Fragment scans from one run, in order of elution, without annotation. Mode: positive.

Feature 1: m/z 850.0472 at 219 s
> [376.839,10%]
> [517.830,9%]
> [616.711,12%]
> [631.616,9%]
> [675.979,10%]
> [776.485,11%]
> [807.997,100%]
> [808.999,25%]
> [810.001,11%]
> [850.053,27%]

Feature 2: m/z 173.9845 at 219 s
> [74.933,20%]
> [97.064,23%]
> [122.015,20%]
> [131.926,36%]
> [149.941,86%]
> [149.981,21%]
> [150.013,100%]
> [150.943,20%]
> [169.941,24%]
> [173.985,50%]

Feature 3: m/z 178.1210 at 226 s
> [98.978,7%]
> [119.044,17%]
> [119.954,7%]
> [137.913,8%]
> [158.964,12%]
> [160.076,4%]
> [167.980,4%]
> [178.120,100%]

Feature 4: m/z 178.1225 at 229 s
> [119.051,15%]
> [178.121,100%]

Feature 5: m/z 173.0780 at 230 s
> [87.043,14%]
> [90.902,9%]
> [131.000,14%]
> [131.925,25%]
> [132.957,20%]
> [139.018,17%]
> [144.043,10%]
> [149.939,40%]
> [167.006,13%]
> [173.078,100%]

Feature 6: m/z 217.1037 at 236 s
> [98.973,6%]
> [111.984,6%]
> [149.960,6%]
> [151.981,8%]
> [153.053,7%]
> [157.012,9%]
> [158.011,6%]
> [173.989,6%]
> [177.008,11%]
> [217.103,100%]

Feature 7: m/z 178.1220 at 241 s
> [98.961,13%]
> [119.046,7%]
> [159.004,10%]
> [178.119,100%]

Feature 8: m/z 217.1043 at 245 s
> [134.886,6%]
> [155.964,6%]
> [173.982,10%]
> [174.961,11%]
> [177.005,10%]
> [193.002,6%]
> [193.143,12%]
> [199.036,7%]
> [211.002,6%]
> [217.103,100%]

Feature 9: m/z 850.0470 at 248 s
> [129.099,10%]
> [370.191,18%]
> [372.207,12%]
> [563.960,12%]
> [567.122,14%]
> [636.967,12%]
> [808.000,100%]
> [808.995,12%]
> [810.004,14%]
> [850.046,38%]

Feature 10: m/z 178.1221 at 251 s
> [119.052,23%]
> [120.051,5%]
> [127.137,11%]
> [154.938,10%]
> [155.976,10%]
> [178.124,100%]

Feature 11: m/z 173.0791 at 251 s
> [100.990,12%]
> [121.027,9%]
> [122.020,9%]
> [125.004,11%]
> [132.928,7%]
> [145.968,11%]
> [150.012,10%]
> [158.093,8%]
> [173.078,100%]

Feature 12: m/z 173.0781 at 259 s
> [97.035,20%]
> [116.069,13%]
> [119.083,13%]
> [121.009,10%]
> [127.086,12%]
> [131.931,46%]
> [150.015,21%]
> [168.979,13%]
> [170.072,15%]
> [173.079,100%]

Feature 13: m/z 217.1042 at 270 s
> [116.987,6%]
> [132.960,6%]
> [139.998,8%]
> [151.981,7%]
> [169.994,6%]
> [175.096,5%]
> [176.100,5%]
> [193.035,6%]
> [199.038,7%]
> [217.104,100%]

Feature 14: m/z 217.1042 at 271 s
> [132.954,8%]
> [150.963,7%]
> [173.982,13%]
> [176.027,16%]
> [178.084,8%]
> [191.991,6%]
> [192.968,8%]
> [195.023,8%]
> [196.049,11%]
> [217.104,100%]

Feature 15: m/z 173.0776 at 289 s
> [121.007,7%]
> [130.939,6%]
> [131.912,6%]
> [142.961,4%]
> [149.934,10%]
> [151.934,7%]
> [155.028,9%]
> [167.932,10%]
> [173.079,100%]

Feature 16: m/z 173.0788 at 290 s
> [88.013,6%]
> [128.105,7%]
> [131.924,6%]
> [132.007,12%]
> [133.922,6%]
> [149.025,11%]
> [149.943,6%]
> [150.015,8%]
> [167.966,6%]
> [173.078,100%]

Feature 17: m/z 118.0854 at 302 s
> [98.976,21%]
> [118.085,100%]

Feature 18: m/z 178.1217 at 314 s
> [116.988,9%]
> [119.047,21%]
> [121.045,9%]
> [132.967,7%]
> [149.015,10%]
> [157.008,11%]
> [161.055,8%]
> [178.124,100%]

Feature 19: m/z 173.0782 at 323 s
> [84.959,8%]
> [115.039,7%]
> [131.933,7%]
> [132.004,12%]
> [139.017,7%]
> [143.972,8%]
> [149.924,7%]
> [150.015,9%]
> [168.977,8%]
> [173.081,100%]

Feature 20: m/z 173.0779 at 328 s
> [100.049,7%]
> [104.069,8%]
> [129.976,10%]
> [131.927,12%]
> [131.977,17%]
> [149.027,7%]
> [150.012,21%]
> [167.951,14%]
> [169.946,8%]
> [173.078,100%]

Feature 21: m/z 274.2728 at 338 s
> [159.076,8%]
> [200.154,14%]
> [249.135,9%]
> [250.072,7%]
> [256.235,6%]
> [265.049,7%]
> [274.270,100%]

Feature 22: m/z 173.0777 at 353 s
> [127.076,10%]
> [131.928,6%]
> [140.014,9%]
> [149.938,16%]
> [150.015,12%]
> [150.896,6%]
> [151.977,9%]
> [167.007,10%]
> [167.945,8%]
> [173.076,100%]

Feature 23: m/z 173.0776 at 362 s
> [88.015,8%]
> [90.905,11%]
> [114.951,13%]
> [131.930,7%]
> [132.957,12%]
> [150.014,19%]
> [150.966,8%]
> [155.973,10%]
> [169.986,7%]
> [173.079,100%]

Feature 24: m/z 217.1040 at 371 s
> [80.948,10%]
> [129.100,12%]
> [130.870,10%]
> [135.999,13%]
> [155.963,14%]
> [158.045,10%]
> [176.020,10%]
> [198.152,11%]
> [206.104,11%]
> [217.107,100%]

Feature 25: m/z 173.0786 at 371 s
> [108.983,12%]
> [110.978,11%]
> [131.927,9%]
> [131.952,7%]
> [134.011,13%]
> [149.931,6%]
> [150.010,24%]
> [166.996,8%]
> [167.956,11%]
> [173.078,100%]

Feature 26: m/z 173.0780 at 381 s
> [83.047,13%]
> [131.927,8%]
> [132.006,7%]
> [132.889,6%]
> [149.940,38%]
> [150.012,13%]
> [163.968,6%]
> [167.943,10%]
> [173.077,100%]

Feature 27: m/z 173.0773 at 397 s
> [87.046,12%]
> [111.985,6%]
> [128.972,7%]
> [129.998,8%]
> [131.010,7%]
> [131.936,6%]
> [149.940,14%]
> [150.016,9%]
> [155.978,7%]
> [173.078,100%]

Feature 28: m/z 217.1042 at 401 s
> [133.931,6%]
> [135.925,9%]
> [156.971,5%]
> [188.002,8%]
> [204.018,5%]
> [217.103,100%]

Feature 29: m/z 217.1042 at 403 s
> [131.969,12%]
> [133.923,8%]
> [151.940,9%]
> [171.947,10%]
> [173.977,5%]
> [175.984,15%]
> [192.965,18%]
> [217.104,100%]

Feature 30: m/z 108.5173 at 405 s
> [85.006,38%]
> [87.003,100%]
> [95.012,20%]
> [105.020,41%]

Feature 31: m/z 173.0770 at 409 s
> [131.927,32%]
> [148.972,8%]
> [149.939,21%]
> [149.961,9%]
> [150.011,8%]
> [151.934,11%]
> [153.988,9%]
> [164.029,10%]
> [167.950,15%]
> [173.077,100%]

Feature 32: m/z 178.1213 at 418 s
> [119.032,10%]
> [128.982,10%]
> [140.995,10%]
> [155.975,8%]
> [158.979,7%]
> [164.093,7%]
> [167.026,12%]
> [178.118,100%]

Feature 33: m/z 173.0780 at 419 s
> [113.948,12%]
> [131.926,5%]
> [132.004,18%]
> [148.973,11%]
> [149.944,11%]
> [154.973,6%]
> [173.075,100%]

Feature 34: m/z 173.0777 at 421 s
> [130.972,20%]
> [131.930,8%]
> [132.001,11%]
> [140.041,15%]
> [149.940,48%]
> [150.009,5%]
> [153.937,10%]
> [154.963,14%]
> [173.075,100%]

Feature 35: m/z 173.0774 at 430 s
> [83.931,9%]
> [125.985,10%]
> [131.929,25%]
> [144.972,6%]
> [149.939,6%]
> [150.011,8%]
> [153.959,7%]
> [167.951,10%]
> [173.079,100%]

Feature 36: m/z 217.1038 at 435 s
> [128.982,11%]
> [132.961,7%]
> [133.931,14%]
> [135.926,6%]
> [151.939,9%]
> [151.979,15%]
> [192.962,7%]
> [195.199,10%]
> [201.132,7%]
> [217.101,100%]

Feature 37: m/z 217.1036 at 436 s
> [115.960,10%]
> [132.893,9%]
> [133.929,11%]
> [133.972,9%]
> [171.983,7%]
> [176.952,8%]
> [182.035,12%]
> [202.023,9%]
> [203.117,12%]
> [217.103,100%]

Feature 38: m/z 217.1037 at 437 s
> [133.925,9%]
> [159.007,6%]
> [169.947,6%]
> [210.982,12%]
> [213.946,7%]
> [217.103,100%]

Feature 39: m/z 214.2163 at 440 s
> [113.955,7%]
> [116.100,7%]
> [123.080,7%]
> [131.928,7%]
> [143.996,7%]
> [162.009,8%]
> [167.949,8%]
> [197.139,11%]
> [198.074,10%]
> [214.217,100%]

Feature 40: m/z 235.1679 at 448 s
> [107.046,11%]
> [125.035,5%]
> [151.035,11%]
> [174.960,10%]
> [179.110,11%]
> [188.960,9%]
> [192.951,12%]
> [193.960,5%]
> [211.984,12%]
> [235.165,100%]

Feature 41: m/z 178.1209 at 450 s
> [91.053,9%]
> [98.972,7%]
> [119.043,7%]
> [133.061,8%]
> [139.067,10%]
> [141.955,6%]
> [154.942,9%]
> [159.969,5%]
> [160.084,10%]
> [178.120,100%]

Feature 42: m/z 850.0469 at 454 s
> [150.161,15%]
> [197.019,15%]
> [366.142,15%]
> [557.356,15%]
> [637.269,20%]
> [645.204,20%]
> [687.836,16%]
> [807.996,100%]
> [809.005,28%]
> [850.047,30%]

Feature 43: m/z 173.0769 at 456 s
> [87.042,12%]
> [128.110,12%]
> [131.932,24%]
> [132.886,8%]
> [133.927,8%]
> [150.018,20%]
> [150.944,5%]
> [154.968,10%]
> [173.078,100%]

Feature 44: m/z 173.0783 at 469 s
> [102.971,8%]
> [131.997,9%]
> [142.945,10%]
> [149.946,24%]
> [173.077,100%]

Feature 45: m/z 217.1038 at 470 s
> [91.053,4%]
> [125.091,5%]
> [129.067,5%]
> [133.975,7%]
> [135.927,5%]
> [153.934,4%]
> [158.961,4%]
> [169.986,11%]
> [175.036,4%]
> [217.105,100%]

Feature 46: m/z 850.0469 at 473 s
> [238.956,11%]
> [317.920,8%]
> [784.003,9%]
> [803.824,9%]
> [807.996,100%]
> [808.988,8%]
> [811.709,9%]
> [812.699,8%]
> [828.379,8%]
> [850.044,23%]

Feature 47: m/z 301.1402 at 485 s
> [75.047,91%]
> [106.087,97%]
> [136.927,79%]
> [147.110,88%]
> [184.100,91%]
> [220.892,45%]
> [240.236,51%]
> [245.076,51%]
> [274.886,58%]
> [299.221,100%]

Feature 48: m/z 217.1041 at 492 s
> [151.970,10%]
> [164.082,6%]
> [188.994,9%]
> [193.004,10%]
> [194.977,7%]
> [201.053,6%]
> [215.101,10%]
> [217.101,100%]

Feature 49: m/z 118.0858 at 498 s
> [116.969,4%]
> [117.961,23%]
> [117.986,12%]
> [118.086,100%]

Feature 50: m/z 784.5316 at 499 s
> [184.070,37%]
> [294.279,6%]
> [312.289,6%]
> [506.502,9%]
> [522.490,15%]
> [524.504,100%]
> [525.500,35%]
> [526.503,5%]
> [782.563,18%]
> [784.537,15%]

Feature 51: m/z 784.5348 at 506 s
> [98.985,7%]
> [124.079,9%]
> [184.071,83%]
> [506.491,7%]
> [522.485,14%]
> [523.482,8%]
> [524.504,100%]
> [525.512,18%]
> [526.513,9%]
> [782.572,22%]

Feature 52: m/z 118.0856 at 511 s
> [116.968,10%]
> [117.071,7%]
> [117.958,18%]
> [118.084,100%]

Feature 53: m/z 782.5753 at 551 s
> [184.072,100%]
> [185.078,19%]
> [288.164,5%]
> [349.287,6%]
> [517.351,6%]
> [524.515,9%]
> [525.497,9%]
> [683.062,5%]
> [701.978,5%]
> [782.568,25%]

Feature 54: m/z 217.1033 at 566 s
> [133.921,10%]
> [135.927,6%]
> [153.935,9%]
> [178.812,6%]
> [184.882,8%]
> [186.136,11%]
> [190.998,7%]
> [217.104,100%]

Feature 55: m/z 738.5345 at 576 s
> [126.022,36%]
> [157.119,16%]
> [184.071,53%]
> [337.252,26%]
> [355.260,19%]
> [462.269,33%]
> [480.278,100%]
> [481.275,23%]
> [735.433,16%]
> [735.480,24%]

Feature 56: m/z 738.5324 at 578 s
> [126.021,32%]
> [159.119,13%]
> [184.071,23%]
> [355.263,19%]
> [462.275,25%]
> [463.269,14%]
> [480.276,100%]
> [498.244,11%]
> [498.290,39%]
> [735.478,19%]

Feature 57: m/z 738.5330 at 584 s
> [126.022,36%]
> [184.072,25%]
> [208.063,11%]
> [337.253,18%]
> [355.260,24%]
> [462.265,31%]
> [480.277,100%]
> [481.280,40%]
> [498.288,39%]
> [499.290,20%]

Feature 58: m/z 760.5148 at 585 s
> [148.004,62%]
> [184.074,100%]
> [184.952,14%]
> [239.190,14%]
> [340.192,13%]
> [484.250,18%]
> [520.264,20%]
> [621.436,12%]
> [757.573,13%]
> [760.516,48%]

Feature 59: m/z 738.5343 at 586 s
> [126.021,33%]
> [306.281,9%]
> [337.255,24%]
> [355.265,15%]
> [462.268,31%]
> [480.276,100%]
> [481.281,20%]
> [482.283,14%]
> [498.287,53%]
> [499.291,13%]

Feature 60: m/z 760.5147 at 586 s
> [148.003,100%]
> [149.002,15%]
> [184.071,65%]
> [280.255,21%]
> [395.253,26%]
> [484.258,20%]
> [502.260,35%]
> [503.253,19%]
> [520.271,19%]
> [742.515,17%]

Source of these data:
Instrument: maXis
Run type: blank
Dataset: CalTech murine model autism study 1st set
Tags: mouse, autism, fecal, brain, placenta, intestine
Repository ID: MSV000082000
